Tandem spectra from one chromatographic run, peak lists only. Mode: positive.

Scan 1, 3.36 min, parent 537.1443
223.0271 (100) | 241.0388 (75) | 205.0165 (59) | 371.0822 (40) | 372.0837 (14) | 224.0325 (12) | 389.0917 (10) | 259.0520 (8) | 242.0378 (7) | 206.0208 (6) | 371.1328 (5) | 309.1673 (4) | 225.0335 (3) | 373.1069 (3) | 91.1118 (3) | 207.0171 (3) | 318.1337 (3) | 331.1052 (3) | 329.1645 (3) | 453.1343 (3) | 164.0857 (3) | 134.0323 (3) | 233.0766 (3) | 298.9836 (3) | 295.0882 (3) | 327.1348 (3) | 243.0456 (3) | 391.1008 (3)

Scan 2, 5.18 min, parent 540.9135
354.9456 (100) | 381.0283 (83) | 352.9449 (67) | 540.9127 (62) | 379.0329 (57) | 210.0673 (46) | 538.9136 (36) | 202.9519 (27) | 355.9545 (24) | 272.1803 (22) | 111.0929 (20) | 306.9965 (20) | 95.0875 (19) | 152.9965 (18) | 372.9817 (18) | 211.0731 (17) | 355.2464 (17) | 380.0403 (17) | 181.0637 (16) | 208.2065 (16) | 378.0818 (16) | 201.9525 (16) | 451.1087 (16) | 442.9302 (16) | 109.0097 (16) | 232.9305 (16) | 275.0322 (16) | 209.0506 (15)

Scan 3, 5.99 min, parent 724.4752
437.1962 (100) | 438.2011 (15) | 439.2062 (14) | 448.0280 (13) | 310.2688 (12) | 238.8749 (11) | 418.8884 (11) | 186.0767 (11) | 311.1167 (11) | 324.9842 (11) | 562.7759 (11) | 206.9493 (10) | 632.8748 (10) | 217.0732 (10) | 349.2365 (10) | 169.0444 (9) | 216.1574 (9) | 332.1255 (9) | 454.3064 (9) | 311.2605 (9) | 331.9987 (9) | 395.2286 (9) | 666.0483 (9) | 447.1911 (9) | 247.0890 (9) | 196.1028 (9) | 612.9413 (8) | 126.0515 (8)

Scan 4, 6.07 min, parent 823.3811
437.1929 (100) | 438.1956 (49) | 184.0727 (33) | 417.2117 (21) | 439.1896 (20) | 579.6454 (18) | 409.1728 (15) | 380.7224 (15) | 469.0282 (15) | 393.3417 (14) | 353.2784 (14) | 170.9805 (14) | 404.8417 (14) | 120.0867 (14) | 573.1312 (13) | 411.2503 (13) | 387.1891 (13) | 410.1867 (13) | 118.0844 (12) | 428.8245 (12) | 453.0868 (12) | 348.1524 (12) | 574.8361 (12) | 231.0624 (11) | 407.1809 (11) | 439.2605 (11) | 576.8634 (11) | 725.7830 (11)

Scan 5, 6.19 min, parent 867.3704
453.1675 (100) | 454.1690 (38) | 437.1909 (20) | 455.1664 (16) | 456.1696 (7) | 237.1485 (6) | 455.0650 (5) | 438.1978 (5) | 604.5430 (5) | 605.5404 (4) | 791.2845 (4) | 119.0922 (4) | 609.0746 (4) | 405.2142 (4) | 473.8497 (4) | 235.0897 (3) | 280.2779 (3) | 406.1871 (3) | 520.9946 (3) | 456.9425 (3) | 569.7390 (3) | 140.0576 (3) | 452.9391 (3) | 366.1380 (3) | 606.5654 (3) | 676.6638 (3) | 789.2114 (3) | 818.4886 (3)

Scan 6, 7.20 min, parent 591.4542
321.2377 (100) | 293.2064 (66) | 149.0234 (56) | 279.1610 (33) | 293.1701 (31) | 184.0682 (29) | 322.2444 (27) | 291.1956 (22) | 205.0846 (20) | 317.2000 (19) | 321.2034 (19) | 295.1114 (17) | 291.2279 (17) | 355.2161 (16) | 462.2206 (15) | 291.1295 (15) | 339.1974 (15) | 293.2634 (15) | 318.1859 (15) | 294.1799 (14) | 329.2079 (14) | 133.0854 (14) | 392.8172 (14) | 573.3942 (14) | 199.1625 (14) | 293.0979 (13) | 495.3816 (13) | 176.1471 (13)

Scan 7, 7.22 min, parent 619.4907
321.2388 (100) | 322.2457 (21) | 317.2102 (11) | 323.2494 (9) | 319.2252 (8) | 321.2851 (6) | 318.2103 (6) | 347.2613 (6) | 487.2664 (5) | 339.1395 (5) | 310.2981 (5) | 325.1241 (5) | 393.2593 (5) | 112.1305 (5) | 312.0748 (5) | 283.0180 (5) | 351.2529 (5) | 293.2073 (5) | 311.2185 (5) | 218.1318 (4) | 304.3312 (4) | 323.1894 (4) | 348.2181 (4) | 277.2248 (4) | 322.2029 (4) | 184.0760 (4) | 322.3344 (4) | 341.3118 (4)

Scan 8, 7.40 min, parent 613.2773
335.1252 (100) | 301.1414 (55) | 336.1284 (31) | 335.2479 (23) | 91.0509 (21) | 335.2186 (18) | 302.1484 (15) | 611.3477 (15) | 226.0170 (14) | 301.2025 (13) | 232.0849 (12) | 307.2195 (12) | 329.2426 (12) | 139.1804 (11) | 254.2614 (11) | 142.9508 (11) | 149.0223 (11) | 190.2266 (11) | 573.7454 (11) | 264.2631 (10) | 337.1369 (10) | 239.2683 (10) | 88.0208 (10) | 223.0978 (10) | 313.1501 (10) | 333.2383 (10) | 253.1057 (10) | 327.2313 (10)

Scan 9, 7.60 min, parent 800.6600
184.0728 (100) | 264.2676 (27) | 602.5869 (20) | 252.2660 (12) | 620.5993 (11) | 603.5931 (10) | 185.0745 (8) | 282.2740 (8) | 590.5846 (7) | 782.6454 (6) | 183.8412 (6) | 142.9534 (6) | 392.2314 (5) | 621.6163 (5) | 225.9814 (5) | 280.3114 (5) | 783.6592 (5) | 106.0888 (5) | 149.1307 (5) | 211.2035 (5) | 702.0121 (4) | 104.1059 (4) | 306.2779 (4) | 264.2376 (4) | 619.5743 (4) | 703.3506 (4) | 449.3886 (4) | 253.2896 (4)

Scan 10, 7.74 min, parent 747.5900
184.0722 (100) | 605.5473 (35) | 606.5504 (17) | 185.0789 (15) | 204.0814 (10) | 603.5351 (9) | 185.0571 (9) | 341.3049 (8) | 339.2894 (8) | 124.1195 (7) | 604.5327 (7) | 327.1989 (7) | 138.0536 (7) | 175.1646 (7) | 282.2821 (7) | 291.2283 (6) | 155.0095 (6) | 364.0564 (6) | 575.3035 (6) | 603.3431 (6) | 268.2755 (6) | 109.1011 (6) | 264.2741 (6) | 309.3066 (6) | 221.1366 (5) | 227.1211 (5) | 337.2639 (5) | 125.0052 (5)

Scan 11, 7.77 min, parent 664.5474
366.2962 (100) | 321.2405 (67) | 367.2982 (39) | 322.2446 (14) | 368.3081 (10) | 322.2059 (9) | 365.2641 (9) | 319.2240 (9) | 662.4418 (8) | 361.0815 (7) | 264.2697 (6) | 314.1888 (6) | 121.0319 (6) | 419.8003 (6) | 365.2323 (6) | 279.1874 (6) | 574.3553 (6) | 353.1965 (6) | 262.2475 (6) | 355.2392 (6) | 89.0590 (5) | 365.9288 (5) | 313.2698 (5) | 343.2257 (5) | 525.4076 (5) | 350.3184 (5) | 367.2029 (5) | 433.2076 (5)

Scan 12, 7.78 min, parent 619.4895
321.2387 (100) | 322.2436 (45) | 184.0729 (13) | 366.3055 (13) | 319.2151 (13) | 351.1560 (10) | 266.2511 (10) | 319.1304 (9) | 324.2179 (9) | 291.1623 (9) | 323.2521 (9) | 227.1422 (8) | 305.2618 (8) | 134.0897 (8) | 323.1057 (8) | 320.2713 (8) | 503.4585 (8) | 158.1137 (8) | 265.0944 (8) | 209.0968 (8) | 348.2676 (8) | 172.1132 (8) | 377.3365 (8) | 321.2010 (8) | 542.3248 (8) | 337.1510 (7) | 314.1712 (7) | 337.1093 (7)

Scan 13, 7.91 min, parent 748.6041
184.0731 (100) | 605.5535 (16) | 204.0870 (10) | 383.2247 (7) | 291.2303 (7) | 252.2641 (7) | 86.0938 (6) | 83.0900 (5) | 117.0543 (5) | 186.0772 (5) | 623.6178 (5) | 183.8410 (5) | 312.3874 (5) | 391.2278 (5) | 145.0979 (5) | 606.5522 (4) | 165.0928 (4) | 418.3273 (4) | 706.5694 (4) | 209.1111 (4) | 441.2921 (4) | 127.1452 (4) | 649.6320 (4) | 149.0879 (4) | 182.9204 (4) | 177.1197 (4) | 185.0772 (4) | 485.6617 (4)

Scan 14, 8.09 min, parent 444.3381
444.3384 (100) | 119.0933 (31) | 234.1367 (23) | 121.0625 (22) | 105.0674 (22) | 140.1437 (21) | 147.1163 (21) | 243.9370 (21) | 86.0938 (21) | 304.1855 (20) | 328.2427 (20) | 281.9009 (20) | 230.1509 (19) | 193.0169 (18) | 250.0979 (18) | 315.2326 (18) | 416.4105 (18) | 161.1324 (18) | 194.0318 (18) | 285.3289 (18) | 336.9430 (17) | 157.0806 (17) | 109.0970 (16) | 176.1131 (16) | 159.0825 (16) | 335.2812 (15) | 118.0824 (15) | 201.1230 (14)

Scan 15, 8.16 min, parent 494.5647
494.5643 (100) | 227.1898 (17) | 196.1389 (14) | 107.0448 (14) | 93.0726 (12) | 283.1683 (11) | 141.0675 (11) | 231.0895 (11) | 180.8987 (11) | 241.1814 (11) | 270.3202 (10) | 175.1145 (10) | 188.0885 (10) | 140.0670 (10) | 242.0912 (10) | 492.4396 (10) | 211.1423 (10) | 201.1087 (9) | 234.1972 (9) | 213.0298 (9) | 242.1703 (9) | 492.3309 (9) | 492.4837 (9) | 317.2117 (9) | 382.2209 (9) | 167.1320 (9) | 251.1581 (9) | 407.1848 (9)

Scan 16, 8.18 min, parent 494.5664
494.5640 (100) | 142.1059 (11) | 293.1241 (10) | 265.2203 (10) | 251.2369 (10) | 479.2603 (10) | 122.0596 (9) | 187.1165 (9) | 371.1641 (9) | 491.3164 (9) | 140.0709 (8) | 375.1692 (8) | 111.0489 (8) | 133.0855 (8) | 364.3255 (8) | 197.1145 (8) | 351.2003 (8) | 322.2697 (8) | 369.2212 (8) | 420.2113 (8) | 159.1826 (7) | 306.2445 (7) | 439.8355 (7) | 447.3127 (7) | 109.0636 (7) | 316.2283 (7) | 397.3652 (7) | 449.2697 (7)

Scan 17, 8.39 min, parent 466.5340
466.5363 (100) | 184.0747 (29) | 331.1337 (15) | 214.1951 (14) | 236.1729 (13) | 362.1701 (13) | 273.2440 (12) | 193.0362 (12) | 419.2750 (12) | 103.1184 (11) | 161.1299 (11) | 213.0910 (11) | 421.2433 (11) | 223.1453 (11) | 339.1357 (11) | 317.2085 (11) | 260.0887 (11) | 279.1608 (11) | 464.5149 (11) | 135.0777 (11) | 259.2430 (11) | 332.2560 (11) | 119.0851 (10) | 125.0914 (10) | 235.1445 (10) | 137.1323 (10) | 268.1552 (10) | 320.3175 (10)

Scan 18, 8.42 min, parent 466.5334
466.5327 (100) | 140.0655 (25) | 242.2881 (19) | 184.0891 (15) | 119.0857 (13) | 80.1128 (13) | 254.2837 (12) | 275.0016 (12) | 249.1525 (12) | 159.0850 (11) | 199.0540 (11) | 331.1663 (11) | 464.2280 (11) | 125.0114 (10) | 331.1302 (10) | 83.0863 (10) | 135.0028 (10) | 369.3286 (10) | 101.0737 (9) | 255.0895 (9) | 374.2769 (9) | 97.0986 (9) | 144.0749 (9) | 221.1308 (9) | 327.1452 (9) | 426.2683 (9) | 450.5056 (9) | 147.1187 (9)

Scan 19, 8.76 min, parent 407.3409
407.3423 (100) | 184.0721 (34) | 264.2654 (17) | 182.0819 (13) | 185.0769 (13) | 405.3270 (11) | 250.1858 (9) | 111.0742 (9) | 391.3221 (8) | 161.1349 (8) | 200.1515 (8) | 237.1392 (8) | 173.1264 (8) | 183.0844 (8) | 124.9975 (7) | 144.0773 (7) | 178.1767 (7) | 307.2113 (7) | 191.1792 (7) | 193.0748 (7) | 267.1795 (7) | 400.8682 (7) | 229.1177 (7) | 377.3403 (6) | 123.1185 (6) | 332.2342 (6) | 405.2581 (6) | 122.0662 (6)

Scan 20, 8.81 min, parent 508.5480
508.5482 (100) | 256.2587 (18) | 493.5601 (13) | 85.0603 (13) | 184.0708 (13) | 305.2317 (12) | 121.0669 (10) | 400.3154 (10) | 262.1832 (10) | 137.1315 (10) | 259.2816 (10) | 95.0818 (9) | 242.0871 (9) | 242.2882 (9) | 296.2879 (9) | 98.9822 (9) | 140.0662 (9) | 236.1547 (9) | 126.0739 (9) | 163.1498 (9) | 283.1787 (9) | 475.3742 (9) | 195.8303 (9) | 294.2112 (9) | 421.3537 (9) | 492.5484 (9) | 85.1007 (9) | 107.0470 (9)

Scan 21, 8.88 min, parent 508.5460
508.5423 (100) | 284.2956 (22) | 381.3355 (18) | 184.0716 (14) | 264.2617 (13) | 125.0821 (12) | 156.0954 (12) | 265.2690 (11) | 254.2803 (10) | 407.3052 (10) | 109.0616 (10) | 135.1172 (10) | 255.2861 (9) | 119.0867 (9) | 286.3110 (9) | 69.0111 (9) | 290.1877 (9) | 376.3907 (9) | 282.3186 (9) | 256.2615 (8) | 211.2060 (8) | 217.1140 (8) | 99.1166 (8) | 137.1104 (8) | 140.0690 (8) | 285.2984 (8) | 395.7581 (8) | 461.2770 (8)

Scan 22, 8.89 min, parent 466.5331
466.5337 (100) | 242.2856 (11) | 464.4116 (7) | 85.1010 (7) | 123.1160 (6) | 133.0603 (5) | 154.0827 (5) | 87.0425 (5) | 121.1028 (5) | 132.0990 (5) | 243.2809 (5) | 334.3496 (5) | 97.0299 (5) | 249.1836 (5) | 280.1345 (5) | 325.2671 (5) | 97.0965 (5) | 149.0149 (4) | 359.3306 (4) | 95.0894 (4) | 212.1690 (4) | 242.2414 (4) | 451.4549 (4) | 462.4688 (4) | 109.1010 (4) | 349.3068 (4) | 415.3520 (4) | 433.2940 (4)

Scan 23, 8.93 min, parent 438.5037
438.5035 (100) | 326.3126 (20) | 436.3036 (19) | 275.1993 (18) | 184.0702 (16) | 198.9974 (16) | 165.1158 (14) | 373.8270 (14) | 138.0104 (14) | 135.0790 (14) | 113.1368 (14) | 121.1106 (13) | 132.1037 (13) | 98.9802 (12) | 107.0490 (12) | 149.0247 (12) | 130.0894 (12) | 436.3867 (12) | 95.0934 (11) | 177.1275 (11) | 247.1796 (11) | 392.0460 (11) | 191.1490 (11) | 199.0731 (11) | 352.3079 (11) | 180.0630 (11) | 264.2599 (10) | 110.0687 (10)

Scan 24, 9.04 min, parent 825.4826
184.0742 (100) | 305.9811 (39) | 823.6405 (27) | 769.4796 (25) | 822.6442 (18) | 825.4745 (17) | 306.9843 (16) | 645.4779 (16) | 405.3003 (15) | 667.4866 (14) | 643.5823 (11) | 205.0878 (11) | 264.2684 (11) | 478.3959 (11) | 685.6155 (10) | 725.5530 (10) | 685.5754 (10) | 765.6149 (10) | 86.1049 (10) | 809.6569 (10) | 337.9330 (10) | 429.3012 (10) | 399.2466 (10) | 589.4750 (10) | 726.5590 (10) | 283.3081 (9) | 628.6094 (9) | 642.5676 (9)

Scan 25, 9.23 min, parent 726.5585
184.0738 (100) | 542.4872 (66) | 666.4839 (62) | 667.4818 (43) | 543.4942 (41) | 726.5565 (37) | 280.2703 (31) | 401.2944 (24) | 261.9644 (19) | 149.1340 (18) | 587.5486 (17) | 146.9831 (17) | 182.1121 (16) | 86.0975 (16) | 545.3149 (15) | 338.2799 (15) | 209.0911 (14) | 209.1543 (14) | 186.0743 (14) | 109.0991 (14) | 365.2980 (14) | 668.4518 (13) | 96.0418 (13) | 164.0066 (13) | 589.5297 (13) | 295.2281 (13) | 369.2752 (13) | 377.3058 (13)

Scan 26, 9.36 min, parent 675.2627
675.2636 (100) | 184.0748 (28) | 407.1377 (25) | 599.2039 (24) | 656.2877 (22) | 177.0860 (21) | 465.3076 (18) | 165.0774 (17) | 304.1542 (17) | 168.0972 (17) | 141.0959 (16) | 287.3099 (16) | 107.0470 (16) | 258.2773 (16) | 269.3380 (15) | 305.2333 (15) | 655.2802 (15) | 133.0604 (15) | 445.3182 (15) | 485.3111 (15) | 97.0966 (15) | 426.3871 (15) | 599.2531 (15) | 286.3061 (14) | 325.2637 (14) | 419.2737 (14) | 264.2731 (14) | 534.4330 (14)

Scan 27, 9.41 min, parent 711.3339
653.2817 (100) | 675.2673 (45) | 184.0723 (38) | 597.2202 (33) | 654.2828 (29) | 598.2238 (26) | 541.1589 (19) | 566.5414 (19) | 385.1508 (17) | 195.0021 (16) | 187.0895 (15) | 543.1444 (15) | 407.1387 (15) | 419.9021 (15) | 227.0223 (15) | 294.1292 (15) | 152.1054 (14) | 417.3357 (14) | 197.1509 (14) | 271.0960 (14) | 372.2260 (14) | 185.0910 (13) | 138.0968 (13) | 266.2737 (13) | 709.2825 (13) | 238.1136 (12) | 240.1547 (12) | 667.5883 (12)

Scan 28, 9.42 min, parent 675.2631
675.2620 (100) | 407.1437 (38) | 184.0702 (19) | 408.1445 (16) | 287.3132 (16) | 264.2679 (14) | 407.2160 (14) | 205.0861 (13) | 316.7447 (13) | 339.1795 (12) | 673.4645 (12) | 249.9499 (12) | 281.1502 (11) | 420.3622 (11) | 277.1383 (11) | 599.2250 (11) | 358.7206 (11) | 376.3291 (11) | 420.3174 (11) | 214.2211 (11) | 373.2812 (11) | 309.2436 (10) | 356.0562 (10) | 400.8799 (10) | 350.2958 (10) | 411.0730 (10) | 600.2335 (10) | 655.2859 (10)

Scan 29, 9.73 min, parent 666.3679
621.3035 (100) | 523.4703 (76) | 622.3118 (65) | 509.1859 (33) | 565.2463 (32) | 524.4714 (30) | 279.1109 (27) | 271.2029 (27) | 510.1942 (21) | 239.2350 (17) | 453.1215 (17) | 566.2558 (17) | 264.2721 (15) | 204.0856 (14) | 297.1225 (14) | 211.2005 (14) | 160.0795 (13) | 223.0463 (13) | 664.6523 (13) | 279.1490 (12) | 296.2914 (12) | 623.2983 (12) | 140.0669 (11) | 361.1838 (11) | 95.0862 (11) | 119.9148 (11) | 494.5823 (11) | 496.2872 (11)

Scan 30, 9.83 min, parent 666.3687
621.3070 (100) | 622.3125 (42) | 509.1860 (34) | 523.4761 (31) | 565.2432 (20) | 279.1156 (19) | 453.1209 (16) | 666.3669 (15) | 272.2100 (14) | 524.4715 (14) | 336.1821 (13) | 510.1850 (13) | 223.0473 (12) | 224.0536 (12) | 280.1186 (11) | 335.1783 (10) | 623.3219 (10) | 433.1525 (9) | 264.2673 (9) | 566.2539 (8) | 281.1303 (7) | 524.5166 (7) | 147.1149 (7) | 159.0771 (7) | 271.2024 (7) | 377.0891 (7) | 161.1424 (6) | 215.1409 (6)

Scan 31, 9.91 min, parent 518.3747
361.1923 (100) | 417.2544 (40) | 305.1302 (35) | 362.1943 (30) | 473.3107 (22) | 418.2591 (15) | 361.2622 (11) | 363.1917 (11) | 121.1038 (10) | 149.0803 (9) | 159.0847 (9) | 484.4044 (9) | 429.3759 (9) | 470.4193 (9) | 474.3212 (8) | 410.4803 (8) | 249.0695 (8) | 471.4244 (7) | 223.0749 (7) | 305.2016 (7) | 362.2414 (7) | 181.0992 (7) | 501.4231 (7) | 138.0289 (7) | 369.7903 (7) | 515.4089 (7) | 365.2554 (7) | 387.2817 (7)

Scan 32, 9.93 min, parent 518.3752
361.1931 (100) | 417.2546 (79) | 305.1315 (27) | 473.3133 (26) | 362.1938 (21) | 418.2576 (19) | 249.0660 (14) | 306.1293 (11) | 89.0589 (11) | 474.3302 (9) | 149.0233 (8) | 417.2977 (7) | 305.1711 (6) | 479.3214 (6) | 214.2153 (6) | 124.0840 (6) | 319.2579 (5) | 323.6845 (5) | 187.8842 (5) | 161.1438 (5) | 363.2032 (5) | 264.2587 (5) | 360.1790 (5) | 443.3988 (5) | 483.3947 (5) | 103.0376 (5) | 516.1506 (5) | 179.1518 (5)

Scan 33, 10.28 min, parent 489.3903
489.3936 (100) | 487.4037 (63) | 233.1974 (42) | 382.7418 (41) | 107.0592 (38) | 91.0509 (37) | 138.1013 (37) | 328.1954 (37) | 97.0632 (34) | 277.1447 (33) | 109.0989 (32) | 111.0908 (32) | 135.0742 (32) | 191.1378 (31) | 126.0603 (31) | 159.0998 (29) | 237.2461 (29) | 133.1016 (29) | 177.1643 (29) | 242.2909 (29) | 444.3703 (29) | 449.2570 (28) | 227.1748 (28) | 391.3217 (28) | 136.0834 (27) | 163.1292 (27) | 194.1146 (27) | 331.1658 (27)

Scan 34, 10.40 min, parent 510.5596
510.5606 (100) | 508.5804 (68) | 282.3156 (11) | 492.5506 (11) | 254.2831 (9) | 286.3128 (9) | 258.2781 (7) | 283.3129 (7) | 324.3596 (6) | 493.5568 (4) | 240.2647 (4) | 255.2822 (3) | 285.1066 (3) | 302.0322 (3) | 310.3102 (3) | 366.4127 (3) | 95.0816 (3) | 226.2527 (3) | 394.4576 (3) | 101.0714 (3) | 87.0424 (3) | 147.0798 (3) | 177.1563 (3) | 441.3077 (3) | 209.1451 (3) | 246.2299 (3) | 270.3116 (3) | 374.2990 (3)

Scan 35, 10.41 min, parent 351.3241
284.2948 (100) | 349.3094 (17) | 95.0830 (15) | 79.0521 (12) | 158.1483 (12) | 305.2605 (11) | 142.1270 (11) | 333.2343 (11) | 186.1859 (11) | 266.1337 (11) | 88.0717 (10) | 144.1318 (10) | 221.1864 (10) | 166.1054 (10) | 225.1090 (10) | 147.0966 (9) | 151.0771 (9) | 214.2062 (9) | 109.1009 (9) | 205.1939 (9) | 203.1772 (9) | 266.2958 (9) | 121.1037 (9) | 297.2973 (9) | 190.0974 (8) | 322.3193 (8) | 175.0722 (8) | 307.9964 (8)

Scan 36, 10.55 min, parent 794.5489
184.0731 (100) | 607.3901 (86) | 663.4544 (79) | 664.4477 (73) | 130.1587 (58) | 130.0943 (49) | 551.3325 (43) | 608.3906 (35) | 132.1010 (27) | 495.2612 (27) | 552.3317 (26) | 790.6208 (25) | 653.5466 (24) | 665.4665 (21) | 186.0789 (20) | 737.5052 (20) | 791.6334 (19) | 654.5153 (16) | 735.5708 (15) | 185.0713 (14) | 791.5638 (13) | 639.4431 (13) | 757.6087 (12) | 184.1161 (12) | 739.4698 (12) | 780.5677 (12) | 129.0689 (12) | 171.1158 (12)

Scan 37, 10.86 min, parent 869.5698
207.1239 (100) | 208.1119 (26) | 150.0629 (19) | 184.0725 (14) | 209.1055 (14) | 202.1111 (12) | 148.0873 (10) | 206.1011 (10) | 165.1141 (10) | 205.1047 (9) | 603.5295 (8) | 608.4816 (7) | 205.0636 (7) | 831.4267 (7) | 164.0831 (7) | 208.1523 (7) | 203.9947 (7) | 262.9660 (6) | 394.3347 (6) | 775.4291 (6) | 151.0678 (6) | 212.0507 (6) | 227.1947 (6) | 263.2304 (6) | 114.9647 (6) | 210.1040 (6) | 205.1462 (6) | 233.9727 (6)

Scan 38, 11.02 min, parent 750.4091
184.0741 (100) | 709.3842 (61) | 710.3839 (40) | 606.5590 (31) | 605.5500 (29) | 711.3802 (26) | 607.5579 (22) | 713.3997 (18) | 712.3795 (17) | 495.5740 (11) | 185.0740 (11) | 709.4683 (10) | 748.5651 (10) | 196.1285 (10) | 748.6790 (9) | 711.5204 (9) | 747.8587 (8) | 607.4213 (8) | 325.8027 (7) | 494.5833 (7) | 551.5542 (7) | 109.0973 (7) | 133.0825 (7) | 340.2945 (7) | 124.0848 (7) | 750.4109 (7) | 110.1003 (7) | 89.1042 (7)

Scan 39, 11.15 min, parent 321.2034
319.1687 (100) | 237.1096 (65) | 163.1156 (53) | 93.0516 (50) | 233.1886 (47) | 319.3074 (46) | 113.0607 (46) | 134.1081 (41) | 86.0975 (40) | 276.2623 (40) | 97.0576 (38) | 138.0968 (38) | 149.1006 (37) | 263.1657 (37) | 319.2141 (37) | 119.0868 (36) | 238.1337 (36) | 98.0561 (35) | 110.0594 (35) | 109.1198 (35) | 111.0637 (35) | 135.1044 (35) | 205.1546 (35) | 221.1899 (35) | 247.2087 (35) | 275.2456 (35) | 262.1090 (34) | 160.0819 (34)

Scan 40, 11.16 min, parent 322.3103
322.3122 (100) | 110.0578 (21) | 169.1220 (14) | 111.0768 (14) | 97.0526 (13) | 107.0820 (12) | 93.0766 (12) | 238.1443 (11) | 240.1178 (11) | 62.0552 (11) | 121.0996 (11) | 158.0712 (11) | 95.1012 (10) | 138.0431 (10) | 201.0469 (10) | 239.1239 (10) | 104.0693 (9) | 320.2357 (9) | 226.2741 (9) | 247.1765 (9) | 78.0709 (9) | 275.0840 (9) | 193.1550 (9) | 135.0744 (8) | 93.0325 (8) | 248.2371 (8) | 177.1329 (8) | 219.1252 (8)

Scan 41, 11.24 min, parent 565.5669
282.2810 (100) | 310.3120 (64) | 281.2933 (39) | 286.3083 (34) | 254.2868 (28) | 299.3052 (28) | 327.3305 (25) | 492.5648 (25) | 562.5435 (24) | 510.5648 (23) | 264.2684 (23) | 520.5994 (21) | 256.2585 (20) | 521.5864 (19) | 439.8453 (19) | 563.5272 (19) | 288.2954 (18) | 287.2500 (18) | 531.5231 (18) | 520.1929 (18) | 171.0096 (17) | 212.2334 (17) | 379.1002 (17) | 385.2986 (17) | 125.0828 (16) | 176.1135 (16) | 562.6028 (16) | 389.3084 (16)

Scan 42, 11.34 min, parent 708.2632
667.2385 (100) | 708.2620 (61) | 669.2389 (49) | 668.2350 (46) | 184.0744 (27) | 663.4458 (22) | 286.3055 (21) | 706.5576 (15) | 565.5140 (14) | 133.0821 (14) | 705.9612 (14) | 667.0025 (14) | 670.2445 (14) | 333.2348 (13) | 488.5129 (13) | 185.0720 (12) | 264.2630 (12) | 166.1082 (12) | 606.9565 (11) | 410.4364 (11) | 566.6396 (11) | 530.1904 (11) | 258.2740 (11) | 263.2461 (10) | 291.1942 (10) | 340.2896 (10) | 467.5269 (10) | 431.4052 (10)

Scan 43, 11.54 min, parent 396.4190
396.4195 (100) | 172.1681 (17) | 296.2957 (12) | 195.1018 (11) | 182.1896 (10) | 394.3967 (9) | 145.0714 (8) | 153.0874 (8) | 185.1043 (8) | 228.2336 (8) | 140.1388 (8) | 394.1935 (8) | 149.0974 (8) | 229.1896 (8) | 229.2317 (8) | 389.2207 (8) | 107.0839 (8) | 121.1017 (7) | 134.0923 (7) | 139.1123 (7) | 200.1978 (7) | 281.3067 (7) | 109.1051 (7) | 184.0645 (7) | 242.2723 (7) | 280.3045 (7) | 149.1338 (7) | 186.0846 (7)

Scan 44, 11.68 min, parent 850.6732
850.6728 (100) | 284.9984 (13) | 103.0739 (12) | 227.1977 (11) | 223.0596 (11) | 171.1417 (11) | 242.1395 (11) | 297.0901 (10) | 367.2568 (10) | 184.0782 (10) | 284.1145 (10) | 758.5493 (10) | 286.1587 (10) | 656.6319 (9) | 164.0064 (9) | 360.0244 (9) | 429.0890 (9) | 161.0743 (9) | 281.2469 (9) | 371.1007 (9) | 705.4756 (9) | 848.5300 (9) | 342.0263 (8) | 408.2245 (8) | 89.1020 (8) | 426.4157 (8) | 705.6129 (8) | 709.6845 (8)

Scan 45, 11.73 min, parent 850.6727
850.6717 (100) | 355.0648 (41) | 297.0767 (19) | 356.0659 (17) | 372.0941 (16) | 357.0701 (14) | 429.0936 (14) | 371.1038 (13) | 446.7455 (12) | 127.0779 (12) | 372.1223 (12) | 295.1595 (11) | 359.0181 (11) | 649.6265 (10) | 357.1192 (10) | 365.2710 (10) | 378.1708 (10) | 790.5236 (10) | 847.5633 (10) | 192.1092 (9) | 263.2075 (9) | 184.0669 (9) | 226.0408 (9) | 446.1028 (9) | 846.6145 (9) | 254.2835 (8) | 286.0074 (8) | 430.0851 (8)

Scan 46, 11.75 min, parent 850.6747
850.6740 (100) | 355.0667 (37) | 445.1253 (17) | 371.1020 (15) | 409.3141 (13) | 429.0926 (13) | 806.6122 (12) | 281.0646 (12) | 575.4995 (12) | 664.4594 (11) | 223.0671 (11) | 266.0209 (10) | 476.2977 (10) | 95.0837 (10) | 297.0822 (10) | 445.0916 (10) | 700.9219 (10) | 789.6025 (9) | 816.4655 (9) | 184.0764 (9) | 191.1793 (9) | 225.0470 (9) | 669.6138 (9) | 373.0900 (9) | 503.1108 (9) | 557.5352 (9) | 612.7203 (9) | 646.6210 (9)

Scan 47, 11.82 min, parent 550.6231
550.6285 (100) | 282.3152 (22) | 534.5572 (21) | 254.2884 (20) | 264.2683 (16) | 464.5133 (12) | 452.4833 (11) | 101.0722 (11) | 508.5400 (11) | 268.3015 (11) | 270.3109 (11) | 547.2711 (9) | 129.0150 (9) | 532.5461 (9) | 316.2753 (8) | 535.5691 (8) | 282.2769 (8) | 219.2140 (7) | 422.4242 (7) | 102.1218 (7) | 296.3363 (6) | 228.2345 (6) | 106.0684 (6) | 217.1938 (6) | 283.3452 (6) | 311.3011 (6) | 338.2695 (6) | 277.2152 (6)

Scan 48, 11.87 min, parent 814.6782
184.0724 (100) | 264.2680 (37) | 616.6028 (24) | 634.6091 (17) | 617.6082 (13) | 252.2648 (12) | 797.6594 (12) | 616.6840 (10) | 282.2793 (10) | 812.6026 (10) | 605.6110 (9) | 185.0791 (8) | 811.6035 (7) | 634.6812 (7) | 635.6200 (7) | 263.0728 (7) | 532.4878 (6) | 121.1021 (6) | 293.3123 (6) | 356.9468 (6) | 607.5806 (6) | 604.5949 (6) | 639.6136 (6) | 796.6661 (6) | 444.3300 (6) | 614.5632 (6) | 636.6099 (5) | 675.6313 (5)

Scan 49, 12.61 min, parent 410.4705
410.4718 (100) | 242.2829 (35) | 215.2523 (19) | 101.0689 (18) | 408.3739 (15) | 371.2485 (15) | 109.0969 (14) | 97.0985 (14) | 111.0846 (13) | 201.1313 (13) | 109.0699 (13) | 189.0167 (12) | 247.1639 (12) | 99.0969 (12) | 346.9036 (12) | 135.1136 (11) | 110.0687 (11) | 293.2365 (11) | 95.0837 (10) | 366.3242 (10) | 248.1430 (10) | 255.1718 (10) | 391.3141 (10) | 334.2589 (10) | 141.1266 (10) | 299.3578 (10) | 81.0120 (9) | 273.2209 (9)

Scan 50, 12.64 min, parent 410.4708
410.4737 (100) | 242.2840 (16) | 177.1673 (11) | 172.1080 (11) | 175.1122 (11) | 189.1234 (11) | 229.2351 (11) | 310.2444 (11) | 130.0645 (10) | 265.2660 (10) | 107.0491 (10) | 290.1474 (10) | 186.2205 (10) | 121.0975 (10) | 347.3224 (10) | 155.0740 (9) | 268.2008 (9) | 305.1884 (9) | 368.3055 (9) | 124.0863 (9) | 164.1390 (9) | 201.1033 (9) | 158.1912 (8) | 242.1242 (8) | 254.1570 (8) | 392.4162 (8) | 408.4498 (8) | 111.0732 (8)

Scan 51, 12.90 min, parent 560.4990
560.5026 (100) | 558.5626 (12) | 517.4981 (12) | 558.4911 (11) | 557.4917 (10) | 515.4697 (10) | 199.1154 (9) | 293.2063 (9) | 317.1628 (9) | 175.1096 (8) | 315.2646 (8) | 431.3316 (8) | 398.1113 (7) | 513.4363 (7) | 336.3232 (7) | 557.5849 (7) | 124.0842 (7) | 347.2485 (7) | 308.1090 (6) | 426.4492 (6) | 270.3134 (6) | 513.4724 (6) | 203.1835 (6) | 221.1575 (6) | 241.1695 (6) | 91.9943 (6) | 134.0944 (6) | 303.2227 (6)

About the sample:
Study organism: Pseudomonas aeruginosa group
MS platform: maXis
Setting: pH 7.5
Material: sputum culture in artificial CF medium
Project: WinCF pH Experiments
Keywords: cystic fibrosis
